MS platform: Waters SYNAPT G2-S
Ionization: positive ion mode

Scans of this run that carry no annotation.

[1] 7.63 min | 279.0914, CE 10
DOMINANT (> 50 %): 279.0884. INTERMEDIATE (10–50 %): 151.9195 173.0451 200.2027 201.0436 202.0501 220.1681 221.0113. MINOR (≤ 10 %): 83.0076 121.0249 127.0006 148.1504 199.8566.

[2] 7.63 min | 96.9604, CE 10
DOMINANT (> 50 %): 70.0196 85.5586 87.0428.

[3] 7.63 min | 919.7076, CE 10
DOMINANT (> 50 %): 383.4429 438.7784 919.7037. INTERMEDIATE (10–50 %): 84.9794 147.9828 184.8858 312.6742 339.1371 342.8700 368.3469 383.0544 416.7546 461.3266 523.6561 523.8913 570.6408 614.3646 696.4866 718.1067 823.9545 836.3057 869.6387.

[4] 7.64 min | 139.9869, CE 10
DOMINANT (> 50 %): 85.0943 98.9618. INTERMEDIATE (10–50 %): 109.9237 131.8498.

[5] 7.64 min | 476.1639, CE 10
DOMINANT (> 50 %): 166.8205 178.0348 182.2274 280.2903 364.2190 389.1180 454.7815 460.2679.

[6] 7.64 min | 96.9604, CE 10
DOMINANT (> 50 %): 69.2943.

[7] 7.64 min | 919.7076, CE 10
DOMINANT (> 50 %): 420.7648 919.7072. INTERMEDIATE (10–50 %): 125.1598 200.8444 201.1740 266.9890 422.0478 603.4438 644.8201 790.3611 818.4823 851.9677 884.9992. MINOR (≤ 10 %): 80.9724 629.6749 751.4359 775.0637.

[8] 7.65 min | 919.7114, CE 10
DOMINANT (> 50 %): 148.0468 919.7172. INTERMEDIATE (10–50 %): 67.8841 218.2594 225.9646 280.0142 295.3586 316.7956 391.8715 397.4068 424.4482 424.4731 452.1265 456.1701 538.9798 647.0767 682.8917 695.8059 762.6774 851.9167 887.0291 887.0811.

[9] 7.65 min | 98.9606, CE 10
DOMINANT (> 50 %): 76.2872. MINOR (≤ 10 %): 54.1640 85.7205.

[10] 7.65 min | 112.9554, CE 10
DOMINANT (> 50 %): 56.6213. INTERMEDIATE (10–50 %): 62.3635 67.2386 67.5903 68.2279. MINOR (≤ 10 %): 53.3455 57.6898 58.9841 67.8477 81.5748 83.0683 92.3782 92.7296.

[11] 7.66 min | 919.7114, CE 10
DOMINANT (> 50 %): 803.0078 919.7081. INTERMEDIATE (10–50 %): 75.9649 182.1854 210.1123 216.2696 230.1243 295.0448 300.9792 312.3201 403.3195 417.1794 501.3055 667.0887 693.9911 758.1274 841.4019.

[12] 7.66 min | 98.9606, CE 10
DOMINANT (> 50 %): 62.3542 91.5298.

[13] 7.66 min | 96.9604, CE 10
DOMINANT (> 50 %): 57.1655. INTERMEDIATE (10–50 %): 52.8555 62.3336 74.7054 76.3234 80.6864.

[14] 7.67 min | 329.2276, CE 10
DOMINANT (> 50 %): 329.2283. INTERMEDIATE (10–50 %): 98.9830 157.9748 214.1676. MINOR (≤ 10 %): 61.0911 85.0000 118.9997 190.0063 195.8053 204.0222 229.8703 247.8222.

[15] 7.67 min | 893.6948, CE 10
DOMINANT (> 50 %): 142.1484. INTERMEDIATE (10–50 %): 893.6979. MINOR (≤ 10 %): 168.8150 229.1084 312.2371 326.1952 342.1054 682.6730 730.5170 739.8163 740.5206 856.0594.

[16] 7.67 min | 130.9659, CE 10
DOMINANT (> 50 %): 53.0583 83.6677 84.8909. INTERMEDIATE (10–50 %): 84.1811 84.5560 84.6072 105.2272 112.0233 119.7099.

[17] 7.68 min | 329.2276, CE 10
DOMINANT (> 50 %): 329.2277. INTERMEDIATE (10–50 %): 98.9852 159.1025 188.1057 217.8384 249.8300 290.8551.

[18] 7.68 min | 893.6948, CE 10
DOMINANT (> 50 %): 893.6885. INTERMEDIATE (10–50 %): 152.1441 389.1120 450.7306 644.3033 742.5008 756.2642 796.6907 805.7120 809.6777 858.8706. MINOR (≤ 10 %): 344.8557 417.2164 465.6796.

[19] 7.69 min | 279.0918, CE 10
DOMINANT (> 50 %): 201.0437 206.9097 279.0897. INTERMEDIATE (10–50 %): 54.0231 86.0121 149.9074 183.0832 202.0436 221.8568 236.9395 240.9713. MINOR (≤ 10 %): 85.0560.

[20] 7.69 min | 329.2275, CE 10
DOMINANT (> 50 %): 329.2311. INTERMEDIATE (10–50 %): 200.8450 231.7727 232.2091 249.8312 268.2601 278.2321 290.0248 306.8636.

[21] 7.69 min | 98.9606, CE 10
DOMINANT (> 50 %): 58.2031 62.2799 70.2957.

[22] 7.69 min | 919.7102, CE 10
DOMINANT (> 50 %): 919.7153. INTERMEDIATE (10–50 %): 416.6570 525.8739 635.8068 821.4523. MINOR (≤ 10 %): 263.9855 408.8752 510.0036 630.1769.

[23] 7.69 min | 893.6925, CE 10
DOMINANT (> 50 %): 893.6821. INTERMEDIATE (10–50 %): 58.9573 125.1113 228.8477 229.7599 353.8912 361.7575 428.2840 525.7838 637.3261 705.0435 808.9689 829.8454.

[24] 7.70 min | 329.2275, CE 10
DOMINANT (> 50 %): 91.0516 111.1245 229.8710 232.8255 315.9358 329.2292. INTERMEDIATE (10–50 %): 98.9852 134.1801 150.0318 212.8871 217.8404 224.1643 232.8422 250.2176 313.3576.

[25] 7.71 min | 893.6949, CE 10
DOMINANT (> 50 %): 516.3404. INTERMEDIATE (10–50 %): 299.9224 358.6997 364.7279 461.0268 528.8773 705.8835 844.6942 893.6958. MINOR (≤ 10 %): 170.8214 249.1581 262.9586 362.1926 409.1116 460.0843 504.3093 573.7092 585.6308 647.3208 648.3416 780.4566 848.9150.

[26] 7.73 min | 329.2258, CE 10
DOMINANT (> 50 %): 98.9846 163.0721 329.2269. INTERMEDIATE (10–50 %): 172.1008 191.1054 218.8429 233.8235 249.8282.

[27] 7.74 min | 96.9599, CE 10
DOMINANT (> 50 %): 73.1532.

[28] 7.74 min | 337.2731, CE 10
DOMINANT (> 50 %): 52.0674 75.8954 123.0397 279.0910 280.7950 295.1559 299.2262 337.2729.

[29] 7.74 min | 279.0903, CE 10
DOMINANT (> 50 %): 279.0885. INTERMEDIATE (10–50 %): 133.0181 171.0313 171.1177 201.0474 221.8532 238.9569. MINOR (≤ 10 %): 77.8813 125.9335 147.1494 170.9688 171.8640 219.8592.

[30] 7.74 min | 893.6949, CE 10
DOMINANT (> 50 %): 728.9154 893.6945. INTERMEDIATE (10–50 %): 50.0358 69.0298 112.0062 181.9576 254.2971 357.6705 511.8459 566.4158 613.0217 629.1974 669.2041 781.9009 840.8661.

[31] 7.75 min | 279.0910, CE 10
DOMINANT (> 50 %): 51.8978 201.0425 279.0898. INTERMEDIATE (10–50 %): 65.9776 105.8470 128.0599 152.0616 156.8899 157.8868 163.0213 166.8414 172.9862 173.0521 175.1384 184.9390 192.0254 204.1298 223.1606 228.1196 267.7295.

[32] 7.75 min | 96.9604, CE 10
DOMINANT (> 50 %): 56.8783 72.9832 91.9459.

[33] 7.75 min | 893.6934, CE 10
DOMINANT (> 50 %): 396.2364 466.1021 717.1276 732.3901 893.6802. INTERMEDIATE (10–50 %): 81.0235 86.9520 86.9645 254.0846 390.7846 411.1909 490.4932 501.5007 619.6570 632.8655 640.9576 658.2421 686.9169 753.1348 797.3870 893.6994.

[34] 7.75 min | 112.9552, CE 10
DOMINANT (> 50 %): 55.3311 78.1055 96.4178.

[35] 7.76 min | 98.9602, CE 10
DOMINANT (> 50 %): 60.6696 71.4733 73.5416 79.1615.

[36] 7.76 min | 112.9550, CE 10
DOMINANT (> 50 %): 62.3490 64.3544 67.4944 69.7810 85.4485 87.4363.

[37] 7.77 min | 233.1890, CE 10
DOMINANT (> 50 %): 189.1058 210.9367 217.1548 219.1166. INTERMEDIATE (10–50 %): 79.9179 123.1512 147.0234 175.9241 233.1907.

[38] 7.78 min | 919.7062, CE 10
DOMINANT (> 50 %): 919.7076. INTERMEDIATE (10–50 %): 299.8806 633.5045 701.4922 706.5227 711.2178 744.3622 775.9604 813.3956. MINOR (≤ 10 %): 63.0490 158.1546 190.0590 221.9440 237.8941 347.9691 382.0327 494.6775 531.0743 591.3146 666.3851 765.5526 784.9733.

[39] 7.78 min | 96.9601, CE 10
DOMINANT (> 50 %): 58.8231 64.0816 74.1830 74.3686 79.7919 81.4845.

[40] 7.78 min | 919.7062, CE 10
DOMINANT (> 50 %): 616.2501 919.7108. INTERMEDIATE (10–50 %): 63.9922 230.1912 331.8588 405.9265 616.7554 638.6009 674.6282 836.1893.

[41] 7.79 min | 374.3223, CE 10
DOMINANT (> 50 %): 255.2333 329.0101. INTERMEDIATE (10–50 %): 292.8181 358.9431 364.0520.

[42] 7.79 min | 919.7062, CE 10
DOMINANT (> 50 %): 775.7413 919.6998. INTERMEDIATE (10–50 %): 84.9106 132.0489 159.1139 318.1150 404.0965 418.9841 498.4247 523.8160 542.6940 567.0328 581.0876 710.7258 718.3594 798.0110.

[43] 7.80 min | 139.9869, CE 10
DOMINANT (> 50 %): 51.9514 73.0636 78.9809 100.9549 130.0570.

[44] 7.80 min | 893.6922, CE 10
DOMINANT (> 50 %): 893.6859. INTERMEDIATE (10–50 %): 68.9844 114.1100 420.2252 428.3298 520.0565 542.8115 646.2394 667.4883 669.0059 739.7732 879.5461 884.3817.

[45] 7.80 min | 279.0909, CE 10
DOMINANT (> 50 %): 201.0437 279.0900. INTERMEDIATE (10–50 %): 61.0421 95.0046 158.9256 175.0603 202.0459. MINOR (≤ 10 %): 126.0308 149.9033 154.0745 171.0341 210.0875.

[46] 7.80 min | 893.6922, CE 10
DOMINANT (> 50 %): 120.0844 893.6895. INTERMEDIATE (10–50 %): 173.9402 226.0726 350.7019 444.8037 524.2745 589.4498 626.6719 669.3947 690.7878 711.2182 721.4074 819.7763.

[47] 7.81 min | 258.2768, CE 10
DOMINANT (> 50 %): 230.0071 258.2775. INTERMEDIATE (10–50 %): 63.0544 64.0110 81.0376 102.9273 109.0985 146.8450 171.8640 197.9414 216.8640 216.9139 258.2728.

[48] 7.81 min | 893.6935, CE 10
DOMINANT (> 50 %): 335.6965 893.7017. INTERMEDIATE (10–50 %): 268.1776 366.2812 414.2636 469.5365 470.4991 521.6774 554.1732 750.3902 806.8005 810.9587 875.0928 886.6088.

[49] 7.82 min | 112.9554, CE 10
DOMINANT (> 50 %): 66.4224 82.3799 86.4890.

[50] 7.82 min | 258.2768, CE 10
DOMINANT (> 50 %): 113.9078. INTERMEDIATE (10–50 %): 258.2754. MINOR (≤ 10 %): 59.9504 78.0996 85.9675 113.9521 114.8466 114.8756 152.0339 169.1012 171.8302 217.8836 228.0026 240.0923.

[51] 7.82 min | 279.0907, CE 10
DOMINANT (> 50 %): 279.0885. INTERMEDIATE (10–50 %): 154.0640 177.9333 201.0443 202.0460 211.1447. MINOR (≤ 10 %): 66.0885 90.0471 112.1435 156.9112 274.8756.

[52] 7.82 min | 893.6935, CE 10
DOMINANT (> 50 %): 893.6953. INTERMEDIATE (10–50 %): 88.8709 125.8949 178.1797 186.2285 192.9760 206.8102 252.7677 354.3029 378.6550 444.4799 522.3355 581.2652 592.5899 601.6015 612.3455 659.5966 755.7220 759.8491 797.7908 853.6360.

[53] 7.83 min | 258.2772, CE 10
DOMINANT (> 50 %): 258.2788. INTERMEDIATE (10–50 %): 54.0113 54.9849 141.0697 160.1909 168.0917 178.0254 220.8065 236.1560 240.2336.

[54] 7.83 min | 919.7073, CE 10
DOMINANT (> 50 %): 406.9351 431.7976 919.7123. INTERMEDIATE (10–50 %): 97.9486 173.8994 227.7709 319.9805 403.3829 433.1155 556.2957 558.1064 721.8472 733.3024 851.9840 913.3319.

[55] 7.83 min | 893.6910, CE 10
DOMINANT (> 50 %): 893.6878 893.7042. INTERMEDIATE (10–50 %): 72.0323 134.8572 178.0119 298.8369 301.1004 353.3752 378.4431 389.1082 686.6399 830.1774 844.8824 853.9866.

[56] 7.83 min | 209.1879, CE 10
DOMINANT (> 50 %): 149.0652 153.1258. INTERMEDIATE (10–50 %): 121.0744 126.0978 126.9760 130.9593 141.0700 188.2316.

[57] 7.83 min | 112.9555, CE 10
DOMINANT (> 50 %): 72.5339 73.5472 91.8407 108.8014.

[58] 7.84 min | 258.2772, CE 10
DOMINANT (> 50 %): 50.0288 117.0693 160.8582 192.0861 240.0973. INTERMEDIATE (10–50 %): 85.0460.

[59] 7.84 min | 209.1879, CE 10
DOMINANT (> 50 %): 83.0505 150.9146 167.1410 168.9144 190.9279 209.1875.

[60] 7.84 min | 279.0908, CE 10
DOMINANT (> 50 %): 201.0445 275.1184 279.0892. INTERMEDIATE (10–50 %): 103.9930 129.0726 202.0467. MINOR (≤ 10 %): 67.8838 82.0735 122.1029 219.8681 266.2473 272.7926.

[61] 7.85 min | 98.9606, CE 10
DOMINANT (> 50 %): 61.2024 63.6256 66.9197.

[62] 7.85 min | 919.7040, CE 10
DOMINANT (> 50 %): 59.0479 376.4286 499.9900 723.6381 919.7051. INTERMEDIATE (10–50 %): 95.9113 148.8895 151.8817 158.1363 167.9731 236.9030 283.9097 388.4477 593.7769 693.6650.

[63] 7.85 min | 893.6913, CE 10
DOMINANT (> 50 %): 893.6888. INTERMEDIATE (10–50 %): 430.1175 497.7635 668.8629 703.5471 744.5352. MINOR (≤ 10 %): 92.9914 94.0018 105.9279 243.2485 279.2823 297.1353 378.1291 447.9734 548.4373 605.5396 642.9868 760.4786 784.6758 865.6215 869.7640.
